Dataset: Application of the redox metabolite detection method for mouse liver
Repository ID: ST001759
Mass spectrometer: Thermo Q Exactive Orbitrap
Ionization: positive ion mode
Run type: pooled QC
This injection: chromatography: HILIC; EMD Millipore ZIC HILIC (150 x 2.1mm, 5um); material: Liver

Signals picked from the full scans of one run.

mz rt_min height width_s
230.175 4.90 3.0e4 50
293.196 4.90 3.0e4 39
294.122 4.90 2.5e4 30
311.022 4.93 3.9e4 17
116.071 4.93 3.4e4 87
294.264 4.93 3.1e4 66
410.186 4.93 2.9e4 66
250.042 4.93 2.1e4 8
580.322 4.93 2.0e4 9
289.040 4.95 7.3e4 20
193.159 4.95 3.6e4 191
122.060 4.95 2.5e4 30
126.091 4.95 2.3e4 27
427.074 4.98 6.8e4 23
319.284 4.98 3.6e4 209
96.044 4.98 2.4e4 18
304.205 4.98 2.2e4 11
118.065 5.00 4.2e4 100
196.126 5.00 3.0e4 51
120.066 5.00 2.6e4 35
476.199 5.00 2.4e4 15
135.044 5.00 2.4e4 12
201.087 5.03 3.6e4 41
173.067 5.03 3.4e4 18
74.097 5.03 2.2e4 23
142.086 5.05 3.5e4 166
658.509 5.05 2.4e4 30
183.138 5.05 2.3e4 24
685.615 5.05 2.2e4 14
248.143 5.05 1.8e4 12
158.190 5.08 3.8e4 26
138.055 5.08 3.1e4 71
179.128 5.10 2.9e4 45
156.102 5.10 2.4e4 14
241.154 5.13 6.9e4 237
239.128 5.13 3.7e4 180
752.513 5.13 3.1e4 77
473.320 5.13 3.0e4 15
130.123 5.13 2.6e4 23
476.322 5.13 2.6e4 26
